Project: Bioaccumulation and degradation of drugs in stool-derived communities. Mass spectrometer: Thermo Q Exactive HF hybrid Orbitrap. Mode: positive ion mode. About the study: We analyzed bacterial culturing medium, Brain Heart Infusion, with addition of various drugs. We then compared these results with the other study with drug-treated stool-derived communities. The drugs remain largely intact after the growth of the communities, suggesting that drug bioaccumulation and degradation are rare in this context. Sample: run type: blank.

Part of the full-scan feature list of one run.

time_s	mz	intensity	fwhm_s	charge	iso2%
142	127.1119	2.5e4	2	-	-
143	277.9654	1.8e5	12	-	-
143	199.9755	5.7e4	8	-	-
143	128.9510	5.5e4	9	-	-
143	133.1055	4.5e4	15	-	-
143	211.1694	4.0e4	6	-	-
143	213.1850	3.4e4	5	-	-
143	249.9706	3.0e4	6	-	-
143	236.9388	3.9e5	13	-	-
143	144.1021	2.4e5	3	-	-
143	195.9936	7.9e4	22	-	-
143	199.9882	7.4e4	10	-	-
143	196.1806	6.9e4	7	-	-
143	290.9161	5.3e4	10	-	-
143	320.8853	4.7e4	5	-	-
143	190.9668	3.3e4	8	-	-
143	242.1186	3.9e5	2	-	-
143	186.9811	1.2e5	14	-	-
143	139.9880	1.2e5	13	-	-
143	169.9775	1.1e5	12	-	-
143	154.9904	9.2e4	8	-	-
143	305.8995	4.1e4	3	-	-
143	184.9334	3.9e4	3	-	-
143	143.9592	3.7e4	10	-	-
143	246.2430	2.6e4	3	-	-
144	206.1357	3.1e5	3	-	-
144	184.9857	2.8e5	14	-	-
144	138.9955	1.9e5	13	-	-
144	113.9640	1.3e5	14	-	-
144	204.1234	1.2e5	3	-	-
144	303.9479	8.3e4	9	-	-
144	214.0346	8.1e4	5	-	-
144	85.0289	7.5e4	3	-	-
144	158.9613	7.3e4	8	-	-
144	130.0502	4.4e4	6	-	-
144	118.0689	2.6e4	5	-	-
144	89.0350	1.8e5	8	-	-
144	181.9884	1.0e5	10	-	-
144	196.1554	4.4e4	5	-	-
144	160.9646	4.4e4	5	-	-
144	356.2798	3.3e4	10	-	-
144	81.0452	3.1e4	6	-	-
144	151.0354	2.8e4	4	-	-
145	159.9693	1.9e5	14	-	-
145	154.0612	1.2e5	6	-	-
145	287.8892	8.6e4	5	-	-
145	234.9566	8.0e4	8	-	-
145	260.9754	7.2e4	9	-	-
145	104.1073	4.6e4	8	-	-
145	341.9241	4.4e4	8	-	-
145	113.0601	4.1e4	6	-	-
145	299.9130	3.8e4	8	-	-
145	336.3112	3.8e4	4	-	-
145	251.8890	3.7e4	2	-	-
145	193.9593	3.4e4	2	-	-
145	317.9001	3.2e4	2	-	-
145	155.0704	3.1e4	7	-	-
145	213.2141	2.8e4	3	-	-
145	232.1542	2.7e4	3	-	-
145	254.9494	1.5e5	12	-	-
145	328.9156	1.1e5	8	-	-
145	224.0952	8.3e4	5	-	-
145	414.8409	5.9e4	5	-	-
145	408.1801	5.7e4	7	-	-
145	213.1130	4.6e4	5	-	-
145	372.8405	4.3e4	8	-	-
145	121.1245	4.2e4	2	-	-
145	139.9634	4.1e4	12	-	-
145	332.1495	4.0e4	5	-	-
145	267.1724	3.6e4	3	-	-
145	355.8767	3.6e4	2	-	-
145	303.8841	3.4e4	5	-	-
145	193.1084	2.7e4	2	-	-
145	182.9806	2.7e4	2	-	-
145	145.9856	2.2e4	4	-	-
145	253.9654	2.7e5	10	-	-
145	201.9911	1.1e5	9	-	-
145	119.1119	9.7e4	2	-	-
145	186.9564	8.2e4	10	-	-
145	122.1308	6.5e4	2	-	-
145	354.9088	4.8e4	6	-	-
145	224.0120	4.7e4	14	-	-
145	313.8821	4.5e4	8	-	-
145	242.9828	4.5e4	6	-	-
145	199.9176	4.3e4	6	-	-
145	149.1173	3.2e4	5	-	-
145	276.8968	2.9e4	3	-	-
145	103.9561	2.6e4	5	-	-
146	62.0606	1.1e5	4	-	-
146	97.9691	9.8e4	9	-	-
146	271.1376	6.8e4	2	-	-
146	176.1395	6.3e4	9	-	-
146	279.9479	4.8e4	10	-	-
146	231.0840	4.4e4	4	-	-
146	169.0609	9.1e4	12	-	-
146	179.1433	3.1e4	5	-	-
147	187.0579	1.3e5	2	-	-
147	152.0709	1.1e5	3	-	-
147	196.2212	4.8e4	17	-	-
147	91.0506	3.8e4	9	-	-
147	187.0968	3.3e4	2	-	-
147	258.0337	4.2e5	2	-	-
147	153.0773	3.7e5	2	-	-
147	107.0867	3.3e5	2	-	-
147	159.1082	3.0e5	2	-	-
147	253.0545	2.6e5	2	-	-
147	159.0982	1.9e5	2	-	-
147	111.0971	1.8e5	2	-	-
147	248.0048	1.7e5	2	-	-
147	66.0427	1.6e5	2	-	-
147	92.0710	1.5e5	10	-	-
147	269.9868	1.4e5	3	-	-
147	260.0340	1.2e5	2	-	-
147	139.0502	1.1e5	2	-	-
147	60.0752	1.1e5	2	-	-
147	94.0707	8.3e4	2	-	-
147	154.0836	7.6e4	2	-	-
147	310.0050	7.4e4	2	-	-
147	156.0963	7.2e4	2	-	-
147	359.1245	6.9e4	2	-	-
147	268.1131	6.6e4	2	-	-
147	157.5528	6.5e4	2	-	-
147	136.0508	6.5e4	2	-	-
147	75.0558	6.2e4	28	-	-
147	430.1619	6.1e4	4	-	-
147	398.9852	5.4e4	2	-	-
147	142.0820	4.7e4	2	-	-
147	331.9871	4.5e4	2	-	-
147	170.0926	4.1e4	14	-	-
147	165.1371	3.7e4	5	-	-
147	295.2115	3.3e4	5	-	-
148	280.0155	3.2e5	2	-	-
148	257.0257	3.1e5	2	-	-
148	369.1296	2.3e5	2	-	-
148	368.1220	1.7e5	2	-	-
148	391.1112	1.6e5	2	-	-
148	325.0130	1.4e5	2	-	-
148	374.9959	9.6e4	2	-	-
148	230.9495	8.2e4	10	-	-
148	270.0597	6.3e4	2	-	-
148	262.0292	5.9e4	2	-	-
148	156.0769	5.1e4	15	-	-
148	321.0187	5.0e4	2	-	-
148	294.0579	4.7e4	2	-	-
148	242.0612	3.9e4	2	-	-
148	206.1390	2.7e4	3	-	-
148	214.1055	7.5e4	8	-	-
148	348.0034	6.2e4	3	-	-
148	89.1077	6.0e4	27	-	-
148	108.0811	5.1e4	25	-	-
148	76.0762	3.6e4	13	-	-
148	216.1232	3.4e4	7	-	-
148	242.2844	3.4e4	5	-	-
148	210.1338	3.3e4	10	-	-
148	126.0664	3.2e4	4	-	-
148	760.2226	2.8e4	5	-	-
148	175.0535	6.3e4	5	-	-
148	487.8384	4.8e4	5	-	-
148	287.8889	4.6e4	3	-	-
148	470.8118	4.4e4	6	-	-
148	266.1601	4.3e4	7	-	-
148	266.1964	3.9e4	28	-	-
149	304.9262	1.7e5	5	-	-
149	145.0972	6.9e4	9	-	-
149	160.9857	6.8e4	9	-	-
149	186.1126	2.8e4	7	-	-
149	212.9388	2.1e5	10	-	-
149	134.0733	7.6e4	15	-	-
149	168.9196	6.4e4	5	-	-
149	313.8821	5.3e4	3	-	-
149	141.9834	4.2e4	3	-	-
149	224.1495	3.8e4	6	-	-
149	355.8763	3.7e4	3	-	-
149	110.0716	3.7e4	7	-	-
149	183.1380	2.9e4	3	-	-
149	136.0702	2.8e4	7	-	-
150	128.1427	7.1e4	8	-	-
150	165.0951	6.5e4	2	-	-
150	151.1209	5.7e4	2	-	-
150	371.8408	5.6e4	3	-	-
150	115.0505	5.3e4	19	-	-
150	303.8837	4.4e4	3	-	-
150	115.0868	3.1e4	5	-	-
150	129.1024	3.1e4	5	-	-
150	146.0925	3.7e5	3	-	-
150	209.9462	2.1e5	5	-	-
150	82.9454	6.7e4	7	-	-
150	149.1113	6.3e4	2	-	-
150	281.9104	5.4e4	6	-	-
150	397.8435	5.0e4	4	-	-
150	261.9175	3.9e4	2	-	-
150	122.0814	3.9e5	10	-	-
150	155.1741	7.1e4	2	-	-
150	294.8654	5.3e4	4	-	-
150	131.1181	3.8e4	5	-	-
150	418.7862	3.0e4	3	-	-
150	228.1232	2.9e4	3	-	-
151	194.1178	3.0e5	5	-	-
151	381.8697	2.8e5	5	1	-
151	263.8997	2.2e5	5	-	-
151	89.0713	1.3e5	39	-	-
151	280.9262	1.2e5	5	-	-
151	126.1280	4.2e4	3	-	-
151	134.9667	4.0e4	5	-	-
151	162.9811	2.9e4	3	-	-
151	80.9483	2.0e5	7	-	-
151	77.0395	1.0e5	5	-	-
151	331.8871	9.1e4	5	-	-
151	385.8408	6.1e4	5	-	-
151	238.9074	6.0e4	10	-	-
151	139.0268	4.5e4	4	-	-
151	187.0967	4.3e4	3	-	-
151	303.8926	4.2e4	6	-	-
151	104.1073	4.2e4	15	-	-
151	332.1493	2.9e4	2	-	-
151	185.1537	2.7e4	3	-	-
152	248.0433	1.9e5	2	-	-
152	293.0411	1.3e5	2	-	-
152	289.0701	1.0e5	2	-	-
152	411.0106	9.2e4	2	-	-
152	101.1158	8.0e4	13	-	-
152	271.0589	7.9e4	2	-	-
152	69.0453	6.7e4	12	-	-
152	226.0614	5.9e4	2	-	-
152	165.0136	4.6e4	5	-	-
152	220.9345	4.1e4	5	-	-
152	142.0041	3.6e4	2	-	-
152	299.1189	2.2e5	3	-	-
152	62.0987	6.9e4	3	-	-
152	156.9486	5.7e4	10	-	-
152	62.9823	5.4e4	5	-	-
152	218.1389	4.2e4	17	-	-
152	174.9382	4.0e4	2	-	-
152	429.0159	3.6e4	2	-	-
152	224.9359	3.3e4	2	-	-
152	163.9072	2.9e4	4	-	-
153	238.0879	3.6e5	3	-	-
153	125.1304	2.0e5	3	-	-
153	316.0309	1.8e5	3	-	-
153	164.9301	1.6e5	18	-	-
153	198.9567	1.3e5	5	-	-
153	384.0183	1.1e5	3	-	-
153	169.0942	6.0e4	2	-	-
153	127.0755	5.8e4	19	-	-
153	196.1555	5.2e4	8	-	-
153	212.0998	3.7e4	8	-	-
153	206.0895	3.7e4	4	-	-
153	87.0557	3.7e4	6	-	-
153	294.1912	3.3e4	5	-	-
153	242.9256	1.8e5	5	-	-
153	140.0682	1.5e5	5	-	-
153	353.8693	7.1e4	4	-	-
153	452.0055	6.6e4	4	-	-
153	160.0970	4.1e4	11	-	-
153	213.2140	2.6e4	3	-	-
153	374.0628	3.0e5	3	-	-
153	442.0503	2.5e5	3	-	-
153	510.0377	1.9e5	3	-	-
153	243.9419	1.6e5	6	-	-
153	236.0716	1.3e5	7	-	-
153	578.0252	1.1e5	2	-	-
153	128.9536	1.0e5	4	-	-
153	252.8763	8.7e4	5	-	-
153	378.9005	7.0e4	3	-	-
153	349.8923	6.5e4	3	-	-
153	232.9175	6.2e4	6	-	-
153	281.9044	5.3e4	2	-	-
153	214.1088	4.4e4	3	-	-
153	79.1252	4.4e4	3	-	-
153	308.2068	4.2e4	15	-	-
153	139.1118	3.8e4	7	-	-
153	211.1330	3.7e4	3	-	-
153	208.1907	3.7e4	6	-	-
153	271.2269	3.0e4	4	-	-
154	372.8820	1.9e5	6	-	-
154	440.8690	1.4e5	4	-	-
154	164.1252	1.2e5	3	-	-
154	215.1255	1.2e5	6	-	-
154	146.0813	1.2e5	6	-	-
154	218.9199	1.1e5	5	-	-
154	352.8977	1.1e5	4	-	-
154	184.8889	1.1e5	7	-	-
154	264.9284	8.6e4	3	-	-
154	320.8641	7.8e4	4	-	-
154	332.9159	7.3e4	4	-	-
154	131.0817	7.3e4	3	-	-
154	646.0121	5.9e4	2	-	-
154	374.8820	5.5e4	4	-	-
154	148.0968	5.5e4	4	-	-
154	446.8879	5.5e4	3	-	-
154	400.9032	5.4e4	3	-	-
154	223.1542	5.1e4	18	-	-
154	256.1544	4.9e4	6	-	-
154	132.0769	4.6e4	5	-	-
154	354.8947	4.3e4	3	-	-
154	576.8437	4.1e4	2	-	-
154	100.0396	3.3e4	14	-	-
154	141.0034	2.7e4	3	-	-
154	566.8889	3.0e5	3	-	-
154	166.1284	1.4e5	3	-	-
154	166.0863	1.2e5	3	-	-
154	634.8758	1.2e5	3	-	-
154	608.8771	9.9e4	2	-	-
154	173.0782	9.5e4	5	-	-
154	508.8565	8.1e4	3	-	-
154	128.1436	7.7e4	7	-	-
154	306.8947	7.6e4	6	-	-
154	447.9036	7.4e4	3	-	-
154	284.9102	7.2e4	6	-	-
154	146.1176	7.2e4	17	-	-
154	196.1797	7.2e4	8	-	-
154	310.9129	6.7e4	4	-	-
154	296.2069	6.7e4	16	-	-
154	61.0849	6.2e4	2	-	-
154	229.1549	5.5e4	4	-	-
154	770.8499	5.5e4	2	-	-
154	559.5173	5.2e4	11	-	-
154	442.8696	4.8e4	3	-	-
154	273.1675	4.4e4	2	-	-
154	74.1088	4.2e4	11	-	-
154	65.0197	3.7e4	8	-	-
154	124.0759	3.7e4	7	-	-
154	166.1074	3.7e4	8	-	-
154	180.1023	3.0e4	5	-	-
155	233.0786	1.9e5	11	-	-
155	702.8633	1.2e5	2	-	-
155	157.0835	9.4e4	7	-	-
155	540.8893	9.3e4	3	-	-
155	105.0426	6.3e4	9	-	-
155	178.1075	5.8e4	37	-	-
155	300.9049	5.3e4	5	-	-
155	144.0655	5.1e4	36	-	-
155	288.9216	5.0e4	6	-	-
155	74.0854	4.1e4	10	-	-
155	194.1468	3.8e4	47	-	-
155	587.5481	3.4e4	6	-	-
155	127.0867	2.6e4	5	-	-
155	216.9228	3.3e5	6	-	-
155	261.1099	1.7e5	13	-	-
155	346.9527	1.4e5	3	-	-
155	414.9398	1.2e5	2	-	-
155	129.0524	1.2e5	6	-	-
155	420.8851	9.6e4	3	-	-
155	379.9166	7.9e4	3	-	-
155	388.8514	5.6e4	3	-	-
155	456.8388	4.1e4	2	-	-
155	178.0356	4.0e4	3	-	-
155	190.1075	3.7e4	14	-	-
155	223.1693	3.6e4	20	-	-
155	110.0716	3.5e4	4	-	-
155	96.0811	3.3e4	7	-	-
155	350.9868	3.2e4	4	-	-
155	156.1021	3.1e4	8	-	-
155	304.8944	3.6e5	8	-	-
155	210.9778	2.8e5	3	-	-
155	269.9574	1.9e5	3	-	-
155	413.8850	1.3e5	3	-	-
155	278.9652	1.2e5	3	-	-
155	77.0395	1.2e5	4	-	-
155	147.1207	1.1e5	2	-	-
155	311.9290	9.7e4	3	-	-
155	481.8723	7.8e4	2	-	-
155	250.1650	6.2e4	26	-	-
155	239.0892	5.8e4	20	-	-
155	175.9543	4.5e4	9	-	-
155	196.1263	3.8e4	9	-	-
155	135.0806	3.5e4	3	-	-
155	164.1071	2.9e4	4	-	-
156	345.8976	2.3e5	5	-	-
156	196.1800	9.1e4	11	-	-
156	336.1288	5.3e4	9	-	-
156	99.0444	3.3e4	3	-	-
156	168.1386	2.9e4	4	-	-
156	133.9826	4.1e5	3	-	-
156	107.9671	2.1e5	14	-	-
156	162.9071	1.9e5	7	-	-
156	317.9027	8.9e4	4	-	-
156	123.1170	4.4e4	5	-	-
156	188.1071	4.3e4	29	-	-
156	233.1748	3.8e4	5	-	-
156	186.1127	2.9e4	2	-	-
157	141.0659	9.6e4	8	-	-
157	151.0504	6.4e4	3	-	-
157	174.1126	5.4e4	16	-	-
157	73.0653	4.9e4	11	-	-
157	167.1009	3.5e4	3	-	-
157	362.8530	3.1e4	3	-	-
157	218.9877	1.5e5	2	-	-
157	171.1857	1.1e5	2	-	-
157	395.8457	6.8e4	3	-	-
157	221.1536	6.2e4	28	-	-
157	335.8688	4.8e4	4	-	-
157	263.8997	4.8e4	2	-	-
157	356.2796	4.3e4	21	-	-
157	304.9262	4.1e4	3	-	-
157	190.1228	3.5e4	4	-	-
157	328.9159	3.2e4	2	-	-
157	224.1494	2.8e4	2	-	-
157	158.1085	2.7e4	3	-	-
158	127.0504	9.7e4	2	-	-
